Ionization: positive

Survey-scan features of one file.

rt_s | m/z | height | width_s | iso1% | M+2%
31 | 411.251 | 1.5e4 | 9 | - | -
31 | 417.216 | 1.5e4 | 9 | - | -
31 | 419.240 | 1.1e4 | 9 | - | -
31 | 404.363 | 9.3e3 | 9 | - | -
31 | 419.215 | 8.8e3 | 8 | - | -
31 | 407.168 | 8.8e3 | 8 | - | -
31 | 431.295 | 8.8e3 | 9 | - | -
31 | 443.204 | 8.3e3 | 9 | - | -
31 | 407.241 | 7.8e3 | 9 | - | -
31 | 444.929 | 7.4e3 | 9 | - | -
31 | 443.223 | 6.5e3 | 9 | - | -
31 | 415.302 | 6.2e3 | 9 | - | -
31 | 420.970 | 6.0e3 | 3 | - | -
31 | 423.848 | 5.5e3 | 3 | - | -
31 | 436.239 | 5.2e3 | 9 | - | -
31 | 432.887 | 5.1e3 | 8 | - | -
31 | 436.414 | 4.9e3 | 7 | - | -
31 | 424.342 | 4.5e4 | 9 | - | -
31 | 406.293 | 4.3e4 | 9 | 30 | 99
31 | 425.215 | 4.1e4 | 9 | 28 | -
31 | 409.162 | 3.1e4 | 9 | - | -
31 | 420.347 | 2.9e4 | 9 | - | -
31 | 449.377 | 2.7e4 | 9 | - | -
31 | 440.409 | 2.6e4 | 9 | 40 | -
31 | 414.357 | 2.6e4 | 9 | - | -
31 | 404.993 | 2.1e4 | 9 | - | -
31 | 409.293 | 1.9e4 | 9 | - | -
31 | 422.288 | 1.7e4 | 9 | - | -
31 | 448.282 | 1.5e4 | 9 | - | -
31 | 404.388 | 1.5e4 | 9 | 38 | -
31 | 415.253 | 1.4e4 | 9 | - | -
31 | 404.957 | 1.4e4 | 9 | - | -
31 | 415.358 | 1.4e4 | 9 | - | -
31 | 423.308 | 1.3e4 | 9 | - | -
31 | 402.376 | 1.2e4 | 9 | - | -
31 | 436.282 | 1.2e4 | 9 | - | -
31 | 445.120 | 1.1e4 | 9 | - | -
31 | 425.399 | 9.8e3 | 9 | - | -
31 | 403.396 | 7.9e3 | 9 | - | -
31 | 428.991 | 7.8e3 | 9 | - | -
31 | 417.245 | 7.6e3 | 5 | - | -
31 | 405.910 | 7.4e3 | 9 | - | -
31 | 409.368 | 7.0e3 | 9 | - | -
31 | 442.326 | 7.0e3 | 9 | - | -
31 | 449.304 | 6.9e3 | 9 | - | -
31 | 431.263 | 6.2e3 | 9 | - | -
31 | 431.086 | 5.8e3 | 9 | - | -
31 | 425.307 | 5.5e3 | 9 | - | -
31 | 444.336 | 5.3e3 | 7 | - | -
31 | 423.162 | 5.1e3 | 7 | - | -
33 | 467.946 | 5.4e4 | 9 | - | -
33 | 461.273 | 5.2e4 | 9 | - | -
33 | 462.365 | 4.3e4 | 9 | - | -
33 | 481.313 | 2.7e4 | 9 | 31 | -
33 | 496.877 | 1.4e4 | 9 | - | -
33 | 458.331 | 1.3e4 | 9 | - | -
33 | 492.550 | 1.2e4 | 9 | - | -
33 | 452.345 | 1.0e4 | 5 | - | -
33 | 492.840 | 1.0e4 | 7 | - | -
33 | 475.978 | 1.0e4 | 9 | - | -
33 | 452.451 | 6.6e3 | 8 | - | -
33 | 497.980 | 5.5e3 | 7 | - | -
34 | 477.873 | 5.1e4 | 9 | - | -
34 | 497.341 | 4.2e4 | 9 | - | -
34 | 473.363 | 3.8e4 | 9 | - | -
34 | 455.314 | 3.7e4 | 9 | 39 | -
34 | 487.361 | 2.6e4 | 9 | - | -
34 | 499.378 | 2.4e4 | 9 | - | -
34 | 481.346 | 2.3e4 | 9 | - | -
34 | 459.325 | 2.0e4 | 9 | - | -
34 | 460.856 | 1.9e4 | 9 | - | -
34 | 490.887 | 1.9e4 | 9 | - | -
34 | 453.338 | 1.4e4 | 9 | - | -
34 | 450.431 | 1.3e4 | 9 | - | -
34 | 492.914 | 1.2e4 | 9 | - | -
34 | 450.298 | 8.8e3 | 8 | - | -
34 | 466.270 | 8.8e3 | 4 | - | -
34 | 479.444 | 7.8e3 | 4 | - | -
34 | 475.153 | 5.2e3 | 5 | - | -
35 | 482.363 | 3.9e4 | 9 | - | -
35 | 459.474 | 3.8e4 | 9 | - | -
35 | 479.482 | 3.5e4 | 9 | - | -
35 | 470.420 | 2.8e4 | 9 | - | -
35 | 465.466 | 1.9e4 | 9 | - | -
35 | 466.377 | 1.8e4 | 4 | - | -
35 | 491.947 | 1.5e4 | 9 | - | -
35 | 475.301 | 1.3e4 | 3 | - | -
35 | 480.336 | 1.3e4 | 8 | - | -
35 | 487.413 | 1.2e4 | 9 | - | -
35 | 493.926 | 1.0e4 | 9 | - | -
35 | 471.020 | 9.6e3 | 9 | - | -
35 | 496.507 | 9.3e3 | 9 | - | -
35 | 463.397 | 9.0e3 | 9 | - | -
35 | 451.019 | 8.9e3 | 9 | - | -
35 | 466.428 | 8.8e3 | 8 | - | -
35 | 471.455 | 6.7e3 | 6 | - | -
35 | 474.467 | 5.8e3 | 4 | - | -
36 | 491.874 | 5.5e4 | 9 | - | -
36 | 481.517 | 4.3e4 | 9 | - | -
36 | 454.394 | 2.4e4 | 9 | - | -
36 | 459.308 | 2.2e4 | 9 | - | -
36 | 493.882 | 2.1e4 | 9 | - | -
36 | 462.268 | 1.9e4 | 8 | - | -
36 | 478.535 | 1.6e4 | 9 | - | -
36 | 457.368 | 1.5e4 | 9 | - | -
36 | 490.460 | 1.4e4 | 9 | - | -
36 | 474.310 | 1.3e4 | 9 | - | -
36 | 493.297 | 1.3e4 | 8 | - | -
36 | 460.416 | 1.1e4 | 9 | - | -
36 | 452.233 | 1.0e4 | 9 | - | -
36 | 493.905 | 6.5e3 | 5 | - | -
36 | 480.377 | 5.9e4 | 9 | - | -
36 | 492.404 | 4.3e4 | 9 | - | -
36 | 482.297 | 1.7e4 | 9 | - | -
36 | 494.245 | 1.7e4 | 9 | - | -
36 | 488.344 | 1.6e4 | 9 | - | -
36 | 489.248 | 1.3e4 | 6 | - | -
36 | 482.244 | 1.2e4 | 9 | - | -
36 | 495.365 | 1.2e4 | 6 | - | -
36 | 477.302 | 1.2e4 | 9 | - | -
36 | 455.371 | 1.2e4 | 9 | - | -
36 | 471.237 | 1.2e4 | 9 | - | -
36 | 467.299 | 1.1e4 | 9 | - | -
36 | 461.291 | 9.9e3 | 7 | - | -
36 | 492.514 | 7.6e3 | 5 | - | -
36 | 487.210 | 7.1e3 | 6 | - | -
36 | 488.920 | 6.4e3 | 9 | - | -
37 | 474.348 | 4.9e4 | 9 | - | -
37 | 483.401 | 3.0e4 | 9 | - | -
37 | 471.420 | 2.4e4 | 9 | 33 | -
37 | 468.910 | 2.2e4 | 9 | - | -
37 | 451.451 | 1.9e4 | 9 | - | -
37 | 452.519 | 1.7e4 | 9 | - | -
37 | 459.179 | 1.7e4 | 9 | - | -
37 | 499.893 | 1.5e4 | 9 | - | -
37 | 476.902 | 1.3e4 | 8 | - | -
37 | 451.321 | 9.5e3 | 9 | - | -
38 | 474.279 | 4.8e4 | 9 | - | -
38 | 451.362 | 2.9e4 | 9 | - | -
38 | 478.902 | 2.7e4 | 9 | - | -
38 | 490.396 | 2.7e4 | 9 | - | -
38 | 494.883 | 2.5e4 | 9 | - | -
38 | 495.345 | 1.8e4 | 9 | - | -
38 | 453.298 | 1.7e4 | 9 | - | -
38 | 455.225 | 1.5e4 | 9 | - | -
38 | 477.445 | 1.4e4 | 9 | - | -
38 | 496.943 | 1.4e4 | 9 | - | -
38 | 453.485 | 1.3e4 | 9 | - | -
38 | 454.301 | 9.8e3 | 9 | - | -
38 | 451.212 | 9.2e3 | 9 | - | -
38 | 476.847 | 7.7e3 | 5 | - | -
38 | 478.307 | 7.2e3 | 5 | - | -
38 | 482.524 | 7.0e3 | 5 | - | -
38 | 478.498 | 5.8e3 | 6 | - | -
38 | 493.241 | 5.9e4 | 9 | - | -
38 | 456.405 | 3.9e4 | 9 | 35 | -
38 | 458.352 | 3.1e4 | 9 | - | -
38 | 461.327 | 2.6e4 | 9 | 35 | -
38 | 477.247 | 2.1e4 | 9 | - | -
38 | 486.503 | 1.6e4 | 9 | - | -
38 | 456.278 | 1.6e4 | 9 | - | -
38 | 452.196 | 1.3e4 | 9 | - | -
38 | 468.477 | 1.1e4 | 9 | - | -
38 | 477.466 | 1.0e4 | 9 | - | -
38 | 499.860 | 9.9e3 | 8 | - | -
38 | 469.865 | 9.5e3 | 7 | - | -
38 | 489.881 | 9.1e3 | 9 | - | -
38 | 481.223 | 8.0e3 | 7 | - | -
38 | 494.356 | 7.6e3 | 4 | - | -
38 | 491.296 | 7.4e3 | 8 | - | -
38 | 474.435 | 6.9e3 | 9 | - | -
39 | 481.365 | 5.9e4 | 9 | - | -
39 | 479.280 | 3.6e4 | 9 | - | -
39 | 495.977 | 3.5e4 | 9 | 38 | -
39 | 476.306 | 3.3e4 | 9 | - | -
39 | 483.345 | 2.4e4 | 9 | 39 | 72
39 | 459.418 | 1.4e4 | 9 | - | -
39 | 460.311 | 1.4e4 | 9 | - | -
39 | 462.393 | 1.3e4 | 9 | - | -
39 | 493.984 | 1.2e4 | 9 | - | -
39 | 497.896 | 1.2e4 | 9 | - | -
39 | 471.897 | 1.1e4 | 9 | 60 | -
39 | 466.924 | 1.0e4 | 9 | - | -
39 | 489.229 | 9.3e3 | 8 | - | -
39 | 484.402 | 8.4e3 | 7 | - | -
39 | 498.387 | 6.4e3 | 5 | - | -
40 | 482.861 | 5.8e4 | 9 | 20 | 17
40 | 495.942 | 5.2e4 | 9 | - | -
40 | 457.329 | 4.8e4 | 9 | - | -
40 | 480.549 | 3.6e4 | 9 | - | -
40 | 458.274 | 3.6e4 | 9 | 40 | -
40 | 451.341 | 3.5e4 | 9 | - | -
40 | 477.857 | 2.6e4 | 9 | - | -
40 | 491.910 | 2.4e4 | 9 | - | -
40 | 474.327 | 2.4e4 | 9 | - | -
40 | 493.497 | 2.4e4 | 9 | 39 | -
40 | 487.279 | 2.2e4 | 9 | - | -
40 | 456.169 | 2.1e4 | 9 | - | -
40 | 472.876 | 1.9e4 | 9 | - | -
40 | 498.450 | 1.7e4 | 9 | - | -
40 | 478.937 | 1.4e4 | 9 | - | -
40 | 492.478 | 1.3e4 | 9 | - | -
40 | 484.292 | 1.3e4 | 9 | - | -
40 | 489.055 | 1.2e4 | 9 | - | -
40 | 493.014 | 1.2e4 | 9 | - | -
40 | 465.952 | 1.2e4 | 9 | - | -
40 | 455.390 | 1.2e4 | 9 | - | -
40 | 461.962 | 1.0e4 | 9 | - | -
40 | 484.369 | 1.0e4 | 5 | - | -
40 | 456.441 | 9.2e3 | 8 | - | -
40 | 473.897 | 8.4e3 | 8 | - | -
40 | 469.311 | 7.5e3 | 8 | - | -
40 | 464.519 | 7.2e3 | 8 | - | -
41 | 497.361 | 5.4e4 | 9 | 36 | -
41 | 481.241 | 3.9e4 | 9 | - | -
41 | 494.530 | 3.7e4 | 9 | - | -
41 | 487.342 | 3.4e4 | 9 | - | -
41 | 465.894 | 3.2e4 | 9 | - | -
41 | 473.434 | 2.3e4 | 9 | - | -
41 | 497.273 | 2.2e4 | 9 | - | -
41 | 475.344 | 2.1e4 | 9 | 42 | -
41 | 499.310 | 2.0e4 | 9 | - | -
41 | 451.429 | 1.8e4 | 9 | - | -
41 | 452.381 | 1.6e4 | 9 | - | -
41 | 476.409 | 1.5e4 | 9 | - | -
41 | 498.343 | 1.4e4 | 9 | - | -
41 | 488.411 | 1.3e4 | 9 | - | -
41 | 493.279 | 1.2e4 | 5 | - | -
41 | 455.207 | 1.2e4 | 9 | - | -
41 | 499.340 | 1.0e4 | 9 | - | -
41 | 452.411 | 7.8e3 | 9 | - | -
41 | 477.931 | 7.6e3 | 9 | - | -
43 | 509.506 | 5.9e4 | 9 | - | -
44 | 514.337 | 5.7e4 | 6 | - | -
48 | 526.936 | 5.5e4 | 3 | - | -
48 | 510.388 | 4.9e4 | 9 | - | -
51 | 539.445 | 5.9e4 | 10 | - | -
73 | 684.272 | 5.8e4 | 8 | - | -
77 | 683.432 | 4.8e4 | 6 | - | -
78 | 666.562 | 5.9e4 | 6 | - | -
136 | 951.913 | 5.6e4 | 9 | - | -
140 | 980.598 | 5.8e4 | 8 | - | -
143 | 1006.434 | 2.0e4 | 9 | - | -
144 | 1010.918 | 2.1e4 | 9 | - | -
144 | 1045.874 | 1.8e4 | 9 | - | -
144 | 1035.694 | 1.7e4 | 7 | - | -
144 | 1014.948 | 1.6e4 | 9 | - | -
145 | 1017.511 | 1.8e4 | 9 | - | -
145 | 1017.578 | 1.6e4 | 4 | - | -
145 | 1025.821 | 3.8e4 | 9 | - | -
145 | 1013.821 | 3.6e4 | 9 | - | -
145 | 1045.693 | 2.8e4 | 6 | - | -
145 | 1006.715 | 2.1e4 | 9 | - | -
146 | 1018.733 | 5.2e4 | 9 | - | -
146 | 1046.661 | 3.6e4 | 9 | - | -
146 | 1028.568 | 2.2e4 | 4 | - | -
146 | 1019.599 | 1.7e4 | 8 | - | -
146 | 1027.656 | 1.5e4 | 3 | - | -
147 | 1027.743 | 4.9e4 | 9 | - | -
147 | 1047.367 | 3.2e4 | 9 | - | -
147 | 1004.206 | 1.9e4 | 9 | - | -
147 | 1005.570 | 1.7e4 | 6 | - | -
148 | 1028.788 | 4.3e4 | 7 | - | -
148 | 1028.845 | 3.0e4 | 9 | - | -
148 | 1004.668 | 1.6e4 | 6 | - | -
148 | 1031.594 | 1.3e4 | 4 | - | -
148 | 1013.540 | 1.3e4 | 3 | - | -
148 | 1030.359 | 1.2e4 | 7 | - | -
148 | 1042.820 | 3.4e4 | 5 | - | -
148 | 1009.377 | 3.0e4 | 6 | - | -
148 | 1044.869 | 3.0e4 | 9 | - | -
148 | 1005.926 | 2.6e4 | 5 | - | -
148 | 1015.258 | 1.3e4 | 8 | - | -
149 | 1025.245 | 1.8e4 | 9 | - | -
149 | 1004.575 | 1.8e4 | 4 | - | -
149 | 1000.594 | 1.2e4 | 6 | - | -
150 | 1005.695 | 4.6e4 | 6 | - | -
150 | 1009.913 | 4.2e4 | 9 | - | -
150 | 1018.835 | 4.1e4 | 9 | - | -
150 | 1024.759 | 3.7e4 | 8 | - | -
150 | 1026.902 | 3.4e4 | 9 | 61 | -
150 | 1046.568 | 1.7e4 | 4 | - | -
150 | 1043.868 | 4.8e4 | 9 | - | -
150 | 1019.518 | 2.7e4 | 9 | - | -
150 | 1037.506 | 1.4e4 | 4 | - | -
151 | 1006.662 | 2.4e4 | 6 | - | -
151 | 1021.612 | 1.7e4 | 6 | 91 | -
154 | 1093.642 | 1.7e4 | 8 | - | -
154 | 1068.611 | 1.2e4 | 4 | - | -
155 | 1055.932 | 1.4e4 | 7 | - | -
156 | 1093.916 | 2.1e4 | 6 | - | -
156 | 1069.602 | 1.6e4 | 7 | - | -
157 | 1071.709 | 1.5e4 | 8 | - | -
158 | 1089.689 | 1.6e4 | 8 | - | -
158 | 1088.612 | 1.5e4 | 8 | - | -
158 | 1051.301 | 1.5e4 | 6 | - | -
159 | 1096.729 | 1.8e4 | 4 | - | -
159 | 1076.036 | 1.5e4 | 3 | - | -
159 | 1084.499 | 1.3e4 | 4 | - | -
160 | 1053.922 | 1.9e4 | 6 | - | -
160 | 1053.524 | 2.1e4 | 4 | - | -
160 | 1058.965 | 1.4e4 | 6 | - | -
163 | 1131.529 | 5.2e4 | 9 | - | -
163 | 1126.781 | 4.6e4 | 9 | - | -
163 | 1119.767 | 3.8e4 | 9 | 79 | -
163 | 1111.998 | 3.0e4 | 9 | - | -
163 | 1126.639 | 2.4e4 | 9 | - | -
163 | 1134.551 | 2.3e4 | 9 | - | -
164 | 1121.850 | 5.7e4 | 6 | - | -
164 | 1117.804 | 5.3e4 | 9 | 65 | -
164 | 1124.800 | 4.9e4 | 9 | - | -
164 | 1114.016 | 3.4e4 | 9 | - | -
165 | 1103.356 | 5.8e4 | 9 | 121 | -
165 | 1133.954 | 4.9e4 | 9 | 52 | -
165 | 1139.674 | 4.6e4 | 9 | - | -
165 | 1105.933 | 3.4e4 | 7 | - | -
165 | 1148.087 | 1.6e4 | 9 | - | -
165 | 1110.997 | 4.5e4 | 9 | - | -
165 | 1117.370 | 4.5e4 | 7 | - | -
165 | 1123.746 | 4.3e4 | 9 | - | -
165 | 1129.013 | 2.7e4 | 9 | - | -
165 | 1126.054 | 1.6e4 | 9 | - | -
166 | 1128.859 | 5.1e4 | 9 | - | -
166 | 1131.949 | 4.5e4 | 9 | - | -
166 | 1116.639 | 3.9e4 | 9 | - | -
166 | 1126.989 | 2.4e4 | 9 | - | -
166 | 1113.931 | 1.9e4 | 6 | - | -
166 | 1101.050 | 1.7e4 | 9 | 97 | -
166 | 1116.515 | 1.6e4 | 7 | - | -
166 | 1118.644 | 1.4e4 | 7 | - | -
167 | 1100.758 | 5.2e4 | 9 | - | -
167 | 1114.343 | 5.0e4 | 9 | - | -
167 | 1121.332 | 4.7e4 | 9 | - | -
167 | 1102.852 | 4.5e4 | 9 | - | -
167 | 1110.366 | 4.2e4 | 8 | - | -
167 | 1106.940 | 3.1e4 | 9 | 70 | -
167 | 1120.949 | 3.1e4 | 9 | - | -
167 | 1109.637 | 2.4e4 | 9 | - | -
167 | 1100.975 | 2.0e4 | 8 | - | -
167 | 1124.965 | 1.7e4 | 9 | - | -
168 | 1137.016 | 5.2e4 | 9 | - | -
168 | 1116.316 | 5.2e4 | 9 | - | -
168 | 1121.998 | 2.8e4 | 9 | - | -
168 | 1133.550 | 2.5e4 | 9 | - | -
168 | 1135.538 | 1.5e4 | 4 | - | -
168 | 1147.928 | 5.0e4 | 9 | - | -
168 | 1139.784 | 3.7e4 | 9 | - | -
168 | 1100.325 | 3.6e4 | 9 | - | -
168 | 1100.911 | 1.7e4 | 8 | - | -
168 | 1104.068 | 1.6e4 | 9 | - | -
169 | 1120.852 | 5.3e4 | 9 | - | -
169 | 1113.012 | 4.8e4 | 9 | - | -
169 | 1115.773 | 3.4e4 | 3 | - | -
169 | 1118.752 | 3.3e4 | 4 | - | -
169 | 1132.953 | 3.1e4 | 9 | - | -
169 | 1106.605 | 2.9e4 | 9 | - | -
169 | 1115.300 | 2.5e4 | 3 | - | -
169 | 1128.648 | 1.8e4 | 8 | - | -
170 | 1117.320 | 4.4e4 | 9 | - | -
170 | 1138.015 | 3.3e4 | 9 | - | -
170 | 1127.927 | 1.9e4 | 8 | - | -
170 | 1126.569 | 5.5e4 | 9 | - | -
170 | 1103.927 | 3.0e4 | 3 | 73 | -
170 | 1148.931 | 2.6e4 | 9 | - | -
170 | 1149.628 | 2.2e4 | 9 | - | -
170 | 1100.411 | 1.4e4 | 6 | - | -
173 | 1181.201 | 2.6e4 | 3 | - | -
176 | 1161.791 | 4.8e4 | 4 | - | -
177 | 1163.684 | 2.4e4 | 8 | - | -
177 | 1171.023 | 2.2e4 | 6 | - | -
178 | 1187.103 | 2.5e4 | 5 | - | -
179 | 1154.697 | 2.3e4 | 4 | - | -
